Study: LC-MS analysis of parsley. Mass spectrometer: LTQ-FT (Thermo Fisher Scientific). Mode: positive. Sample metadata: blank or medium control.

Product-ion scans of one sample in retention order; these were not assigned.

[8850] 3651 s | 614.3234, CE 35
intense, over 30%:
595.8271, 596.7040
moderate, 10 to 30%:
270.7786, 428.2857, 442.7326, 459.3300, 518.1877, 524.3021, 541.1443, 555.5604, 568.3423, 573.4236, 597.3717
faint, up to 10%:
356.3594, 414.3583, 496.0402, 550.2283, 569.1086

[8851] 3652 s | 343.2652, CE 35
intense, over 30%:
325.3203
faint, up to 10%:
171.1763, 212.9669, 247.2713, 255.1959, 269.1115, 297.2090, 307.2718, 322.6680

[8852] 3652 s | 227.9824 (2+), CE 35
intense, over 30%:
186.8733
faint, up to 10%:
67.0957, 95.0583, 109.1990, 135.1087, 198.2636, 200.2506, 207.1625, 209.2800, 210.1915, 215.6210

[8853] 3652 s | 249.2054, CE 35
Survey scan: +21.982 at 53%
intense, over 30%:
114.8744, 173.0287
moderate, 10 to 30%:
117.0841, 175.0050, 208.0225, 231.0216
faint, up to 10%:
101.0750, 113.1368, 116.0242, 133.1497, 189.1140, 191.0800, 193.1691, 203.0891, 204.1718, 207.0340, 213.1468, 221.1166

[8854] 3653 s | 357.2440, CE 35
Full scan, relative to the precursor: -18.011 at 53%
intense, over 30%:
339.3005
moderate, 10 to 30%:
315.9514
faint, up to 10%:
118.1207, 149.0915, 186.9276, 217.0006, 227.0294, 239.1968, 245.1418, 261.3063, 274.0414, 299.1715, 310.9169, 314.3683, 321.3370, 329.7357, 340.2193, 347.7159

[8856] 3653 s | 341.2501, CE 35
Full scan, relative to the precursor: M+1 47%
intense, over 30%:
323.2367
faint, up to 10%:
109.0814, 121.0759, 123.0322, 135.0516, 149.1416, 160.9834, 163.0781, 187.1762, 205.1122, 217.0164, 231.1228, 247.2710, 283.0589, 295.2201, 296.1607, 305.2678, 312.3350

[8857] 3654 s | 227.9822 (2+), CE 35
intense, over 30%:
186.9251
faint, up to 10%:
66.9105, 109.0600, 116.0582, 149.7139, 165.0708, 167.1209, 169.2508, 170.9746, 172.0252, 185.2068, 193.1955, 197.9775, 204.6967, 209.2590, 210.1104, 211.0221, 215.1801

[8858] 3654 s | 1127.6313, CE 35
intense, over 30%:
858.5219, 1003.1387, 1037.7441, 1089.5529
moderate, 10 to 30%:
1083.8262

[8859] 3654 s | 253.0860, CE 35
intense, over 30%:
151.0396, 235.2300
moderate, 10 to 30%:
129.0491, 172.8830, 176.9121, 193.0241, 195.0507, 197.2282, 210.0359, 212.0020, 217.1913, 225.2698, 232.2885, 238.0099
faint, up to 10%:
89.0762, 95.0059, 168.9601, 234.1496

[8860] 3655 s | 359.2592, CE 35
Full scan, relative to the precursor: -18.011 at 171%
intense, over 30%:
340.4193, 341.2752
moderate, 10 to 30%:
317.9628, 323.2783
faint, up to 10%:
165.0343, 198.0867, 210.9592, 240.2597, 271.1193, 275.2126, 276.0255, 313.1419, 314.0554, 315.2381, 316.0908, 317.2463, 338.8610, 342.1931

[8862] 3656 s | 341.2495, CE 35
intense, over 30%:
323.2333
faint, up to 10%:
109.0211, 121.0632, 135.0280, 147.0033, 148.9352, 161.0161, 163.1638, 165.0654, 217.1504, 231.2259, 245.1337, 247.2097, 298.8581, 299.8701, 312.3509, 313.3676, 324.1136

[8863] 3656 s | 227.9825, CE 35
intense, over 30%:
186.8544
moderate, 10 to 30%:
210.0996
faint, up to 10%:
95.0133, 109.1437, 119.0458, 124.0726, 135.8330, 143.1481, 149.0081, 153.8936, 167.1171, 168.0602, 185.2158, 200.0455, 204.7726, 206.9967, 209.0616, 211.2697

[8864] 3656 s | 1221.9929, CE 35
intense, over 30%:
990.2822, 1090.1638
moderate, 10 to 30%:
778.1013, 878.2921, 890.2001, 978.2361
faint, up to 10%:
646.0853, 667.3037, 758.4192, 766.2219, 767.1630, 858.0474, 865.7629, 879.1930, 958.1190, 979.0935, 991.1270, 1070.0950

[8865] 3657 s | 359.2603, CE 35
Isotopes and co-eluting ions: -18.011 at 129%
intense, over 30%:
341.3193
moderate, 10 to 30%:
323.3612
faint, up to 10%:
165.0778, 177.0436, 195.0851, 202.1400, 247.2893, 251.1652, 282.8318, 296.3190, 297.2807, 299.8818, 301.1852, 304.0800, 305.2788, 317.8150, 331.1624, 339.0524

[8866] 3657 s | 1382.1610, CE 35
intense, over 30%:
1352.5583

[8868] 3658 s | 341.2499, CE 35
intense, over 30%:
323.2580
faint, up to 10%:
109.0862, 121.0913, 123.0319, 135.1714, 149.1587, 161.1457, 183.0644, 197.0261, 215.1722, 217.1440, 231.2182, 247.2955, 259.1172, 283.2004, 294.8759, 299.8776, 305.2451

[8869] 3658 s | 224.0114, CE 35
intense, over 30%:
182.8875
moderate, 10 to 30%:
207.1247, 208.0212
faint, up to 10%:
125.1379, 147.0672, 151.0129, 152.0770, 153.1523, 154.0818, 163.1942, 165.0301, 168.1414, 179.9697, 200.8084, 205.2416, 206.2166, 209.0324, 209.8971

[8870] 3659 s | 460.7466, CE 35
intense, over 30%:
419.2195, 442.1253, 443.2655
moderate, 10 to 30%:
355.4055, 370.3214, 373.2968, 397.1147, 406.8780, 414.0321
faint, up to 10%:
191.9260, 265.1951, 317.7346, 343.4016, 362.2650, 388.8959, 423.3227, 433.0234, 444.1674

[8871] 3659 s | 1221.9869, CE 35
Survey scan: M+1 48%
intense, over 30%:
978.0951, 990.2783, 1090.1718
moderate, 10 to 30%:
878.1483, 890.1011
faint, up to 10%:
545.9291, 555.1952, 634.2631, 765.9859, 778.4172, 858.4171, 867.2202, 868.1415, 879.1201, 979.5688, 1091.3044, 1108.2206, 1157.1449

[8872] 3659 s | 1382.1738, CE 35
intense, over 30%:
1191.7893

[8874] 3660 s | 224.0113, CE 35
intense, over 30%:
182.9274
moderate, 10 to 30%:
207.1099, 208.1423
faint, up to 10%:
121.0630, 144.9458, 152.1793, 153.1290, 165.0900, 167.1071, 178.0196, 180.0585, 194.8897, 196.0906, 200.8176, 205.2456, 206.0292, 209.2319, 210.0231

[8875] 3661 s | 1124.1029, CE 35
intense, over 30%:
892.1244, 989.7296, 991.3690, 992.2800, 1061.9988, 1079.4027, 1083.7728, 1106.1355, 1117.3495
moderate, 10 to 30%:
882.6602, 890.2128, 1087.7601

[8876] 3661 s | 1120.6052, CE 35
intense, over 30%:
879.3920, 970.0587, 1084.7955

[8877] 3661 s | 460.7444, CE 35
intense, over 30%:
309.3129, 310.1218, 414.1479, 419.0909, 424.9736, 437.7173, 442.2455, 443.1351, 446.5017
moderate, 10 to 30%:
243.1663, 281.9457, 292.2092, 345.2500, 374.2452, 381.1629, 396.1219, 399.1694, 424.2019

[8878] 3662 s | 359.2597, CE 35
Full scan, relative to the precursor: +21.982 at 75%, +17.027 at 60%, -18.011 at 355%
intense, over 30%:
341.3105
moderate, 10 to 30%:
323.3345
faint, up to 10%:
171.1166, 175.1760, 203.1430, 205.1843, 216.9709, 247.2614, 248.9148, 251.2720, 265.0931, 274.2146, 277.2650, 297.3107, 313.2768, 315.0082, 318.2886, 331.0520

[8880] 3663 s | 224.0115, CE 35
intense, over 30%:
182.9652
moderate, 10 to 30%:
207.2262, 208.0282
faint, up to 10%:
116.9849, 123.1376, 152.1176, 153.0903, 154.0639, 165.1115, 195.0673, 196.0602, 201.1375, 205.1901, 208.9920, 210.1041

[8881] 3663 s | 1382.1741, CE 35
intense, over 30%:
1382.3950

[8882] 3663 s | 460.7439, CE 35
intense, over 30%:
419.3116, 442.2613, 443.1990
moderate, 10 to 30%:
321.3853, 386.7175, 414.2304, 415.3767, 424.9688
faint, up to 10%:
176.0534, 354.2576, 383.4632, 397.1981, 405.4695, 417.2614, 423.8678, 430.8154, 437.4593, 440.3232

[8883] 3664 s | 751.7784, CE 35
intense, over 30%:
621.2214, 661.2756, 679.5046, 733.7148
moderate, 10 to 30%:
548.7350, 568.7678, 569.5831, 625.0745, 659.0845, 685.5532, 705.2174, 707.9593, 708.9218, 725.6636
faint, up to 10%:
537.3092

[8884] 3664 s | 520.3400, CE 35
intense, over 30%:
474.1909, 478.9516, 501.7590, 502.7057, 503.3187
moderate, 10 to 30%:
155.0285, 302.1289, 318.2731, 386.1738, 458.8718, 465.2292, 466.2620, 484.0547, 490.1009, 492.8495, 497.8876, 508.1798, 510.9832

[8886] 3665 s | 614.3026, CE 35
intense, over 30%:
554.8553, 557.2637, 596.1797, 597.4038, 598.3908
moderate, 10 to 30%:
348.0616, 373.2570, 439.5131, 456.3890, 464.2100, 469.9625, 486.3976, 535.4158, 568.0443, 570.9923, 582.9029, 585.2996, 605.8550

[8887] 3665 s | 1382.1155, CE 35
intense, over 30%:
1316.4167, 1345.8872, 1363.3694
moderate, 10 to 30%:
1343.7162

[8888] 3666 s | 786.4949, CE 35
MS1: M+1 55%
intense, over 30%:
686.6129
moderate, 10 to 30%:
646.4411
faint, up to 10%:
301.9072, 339.3015, 415.4354, 458.2301, 611.4410, 628.4960, 641.5725, 644.3962, 673.9191, 714.9542, 741.8151, 743.6050, 750.4772, 767.9536, 769.0714, 780.0409

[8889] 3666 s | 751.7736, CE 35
intense, over 30%:
423.0703, 438.1880, 462.8039, 499.8574, 521.7468, 540.2876, 688.3243, 705.7814, 725.0061, 731.4740, 733.0403, 734.1324, 737.8661, 747.8185
moderate, 10 to 30%:
514.2991, 550.1419, 652.3810, 691.7118

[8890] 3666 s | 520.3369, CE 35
intense, over 30%:
501.9268, 503.2397
moderate, 10 to 30%:
312.9060, 379.1517, 457.1630, 462.2443, 465.2141, 498.9225, 511.1124, 517.5053
faint, up to 10%:
241.1853, 381.1573, 416.3206, 446.0496, 473.8235, 478.7261, 484.2985, 492.9055

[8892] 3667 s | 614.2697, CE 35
intense, over 30%:
463.7321, 567.4161, 595.6974, 596.4589, 605.6995
moderate, 10 to 30%:
363.4212, 459.4230, 503.4345, 520.7064, 535.8748, 541.8864, 546.6424, 550.0549, 553.2487, 555.1332, 590.4635, 597.7284, 603.3942

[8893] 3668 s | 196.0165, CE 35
intense, over 30%:
137.9487, 154.8850
moderate, 10 to 30%:
139.0093, 151.9866, 178.0950
faint, up to 10%:
89.0240, 94.9050, 96.9720, 112.9734, 133.0148, 148.9855, 150.1248, 161.1770, 173.0167, 176.0393, 180.1098, 184.1227, 187.0970

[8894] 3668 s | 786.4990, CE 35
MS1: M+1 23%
intense, over 30%:
646.5195, 686.5799
faint, up to 10%:
458.3727, 484.4646, 570.9412, 610.5104, 626.4263, 650.4456, 730.0355, 730.6446, 742.6044

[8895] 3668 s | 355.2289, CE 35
intense, over 30%:
313.7893, 326.3873, 337.3721
faint, up to 10%:
121.1148, 133.0269, 225.1519, 243.1253, 261.2401, 266.9805, 295.3014, 296.2865, 297.2577, 301.3643, 317.1543, 319.2198, 331.3556, 332.0166, 338.3211

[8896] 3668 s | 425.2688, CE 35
intense, over 30%:
406.6656, 407.4987
moderate, 10 to 30%:
249.2136, 252.9598, 365.2040, 367.0479, 383.8453, 388.7513, 389.4602, 396.8016
faint, up to 10%:
267.2182, 297.0799, 311.1066, 351.2382, 353.2822, 379.2667, 408.3687, 413.4586

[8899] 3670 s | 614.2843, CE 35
intense, over 30%:
328.2665, 553.4521, 559.5060, 585.7546, 595.4096, 596.5082, 604.5091
moderate, 10 to 30%:
197.8269, 265.2853, 301.1077, 411.2464, 426.2746, 459.4388, 517.4326, 551.7665, 567.6053, 571.3535, 577.9786

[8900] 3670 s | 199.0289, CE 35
intense, over 30%:
82.8836, 97.0601, 157.8871
moderate, 10 to 30%:
69.0575, 80.9986, 93.0039, 95.0098, 99.9918, 107.0472, 111.0177, 114.0711, 121.1058, 125.0518
faint, up to 10%:
78.9540, 86.0670, 127.9502, 180.1238, 181.1182

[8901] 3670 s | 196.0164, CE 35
intense, over 30%:
138.0310, 154.8893
moderate, 10 to 30%:
139.0838, 176.9729, 178.0867
faint, up to 10%:
84.0810, 94.9640, 135.1545, 137.0128, 149.9653, 151.0482, 151.8646, 152.9024, 161.2110, 163.1319, 168.0095, 179.1517, 180.0955

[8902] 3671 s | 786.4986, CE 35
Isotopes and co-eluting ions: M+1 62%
intense, over 30%:
686.5770
moderate, 10 to 30%:
646.5846
faint, up to 10%:
395.0455, 440.4438, 458.4230, 498.5478, 516.5709, 628.4482, 712.8143, 714.7415, 730.4055, 741.7054, 750.0563, 767.5891, 768.4727, 769.4638

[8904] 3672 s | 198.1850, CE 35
intense, over 30%:
68.9739, 81.0310, 82.9637, 92.9720, 94.9304, 97.0143, 107.0129, 111.0571, 121.0476, 180.0615
moderate, 10 to 30%:
78.9210, 86.0682, 100.0683, 114.0428, 125.0947, 128.1181, 156.2041, 157.0186

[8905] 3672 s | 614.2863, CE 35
intense, over 30%:
578.5632, 595.6851, 597.2597, 602.4497
moderate, 10 to 30%:
226.2261, 508.2806, 510.4698, 511.5082, 512.9991, 547.5350, 569.2607, 572.5145, 579.4517, 585.5058, 596.5573, 598.8190, 605.4370
faint, up to 10%:
340.7988

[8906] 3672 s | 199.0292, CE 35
intense, over 30%:
82.9621, 96.9566, 157.9787
moderate, 10 to 30%:
69.0516, 72.0321, 81.0629, 93.0813, 94.9361, 100.0961, 107.0364, 111.0480, 113.9781, 121.0052, 128.1212, 181.2045
faint, up to 10%:
78.9645, 86.0039, 163.1008

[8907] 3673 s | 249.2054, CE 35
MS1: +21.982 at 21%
intense, over 30%:
173.1776
moderate, 10 to 30%:
114.9830, 117.0172, 231.0995
faint, up to 10%:
97.0963, 101.0155, 132.8671, 149.0317, 164.9792, 174.9652, 189.0708, 191.2024, 193.1413, 203.2159, 208.0891, 208.9905, 219.1773, 220.8294

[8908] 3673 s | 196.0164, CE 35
intense, over 30%:
138.0633, 154.8685
moderate, 10 to 30%:
139.1073, 151.9512
faint, up to 10%:
89.0831, 95.0534, 110.9859, 123.9055, 133.0515, 135.1299, 137.0125, 149.0814, 150.9161, 163.1651, 167.0201, 172.9410, 177.0765, 178.1234

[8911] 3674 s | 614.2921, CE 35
intense, over 30%:
179.1362, 226.1221, 249.2843, 407.2521, 410.4623, 411.2567, 464.2753, 492.0621, 515.8223, 542.0533, 552.2250, 555.6777, 567.5264, 569.0248, 575.8745, 578.5000, 595.3054, 596.7775

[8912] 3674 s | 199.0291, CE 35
intense, over 30%:
83.0188, 157.9966
moderate, 10 to 30%:
68.9733, 80.9948, 92.9211, 95.0850, 97.0629, 106.9977, 111.0203, 121.1293
faint, up to 10%:
71.0400, 72.0303, 78.9968, 86.0358, 100.0726, 114.0769, 138.9886, 181.1089

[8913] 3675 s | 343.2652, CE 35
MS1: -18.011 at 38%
intense, over 30%:
325.3146
faint, up to 10%:
159.0223, 173.0466, 283.2238, 297.2892, 307.2072, 311.3313

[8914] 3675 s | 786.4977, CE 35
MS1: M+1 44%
intense, over 30%:
646.4667, 686.5117, 687.5756
moderate, 10 to 30%:
647.4377
faint, up to 10%:
441.3077, 458.4890, 459.5027, 498.3394, 610.6230, 612.7441, 629.4047, 721.4307, 725.6141, 732.8697, 741.8154, 763.8028, 769.1404, 770.0811

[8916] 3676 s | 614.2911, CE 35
intense, over 30%:
211.1057, 568.3956, 586.1460, 590.7598, 595.5772, 596.4299, 597.2409
moderate, 10 to 30%:
309.0760, 367.1565, 411.1770, 507.4135, 511.5916, 521.2707, 525.5106, 574.8410, 576.8920, 578.2961, 580.2173

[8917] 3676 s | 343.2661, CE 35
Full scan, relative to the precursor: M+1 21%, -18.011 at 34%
intense, over 30%:
325.3849
faint, up to 10%:
123.1493, 302.0777, 307.2756

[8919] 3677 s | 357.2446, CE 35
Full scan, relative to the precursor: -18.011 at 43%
intense, over 30%:
339.4029
faint, up to 10%:
149.0763, 217.1223, 252.9875, 269.3254, 282.2754, 283.0476, 287.3004, 294.3043, 297.3418, 310.9865, 315.3362, 316.0628, 328.3856, 336.7972, 340.4015, 347.8544

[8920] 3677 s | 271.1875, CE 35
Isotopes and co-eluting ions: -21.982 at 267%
intense, over 30%:
253.2476
moderate, 10 to 30%:
147.0523
faint, up to 10%:
80.9569, 93.0394, 121.0041, 129.1405, 133.0885, 161.1270, 165.0555, 177.1494, 201.2458, 208.9934, 211.0524, 213.0609, 215.2249, 229.0977, 229.8568, 235.1762

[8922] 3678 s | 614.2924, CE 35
intense, over 30%:
228.2552, 523.6693, 565.1445, 572.5944, 595.4802, 596.4199, 597.1865
moderate, 10 to 30%:
264.2257, 283.9639, 307.9556, 397.1996, 458.1067, 459.5251, 533.5313, 568.3214, 570.7213, 582.4578, 584.6762

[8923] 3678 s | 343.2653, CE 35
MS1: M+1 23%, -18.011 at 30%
intense, over 30%:
325.3090
faint, up to 10%:
109.1095, 137.0698, 247.2571, 296.3563, 301.7829, 307.2753, 321.3775, 326.3503

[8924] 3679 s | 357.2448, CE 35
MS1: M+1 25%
intense, over 30%:
339.3173
moderate, 10 to 30%:
315.8764
faint, up to 10%:
168.9728, 194.9703, 197.1754, 225.0919, 241.0518, 245.3065, 253.1467, 262.7633, 285.0986, 303.7405, 310.7886, 314.8025, 321.2602, 333.7325, 337.2691, 340.3330
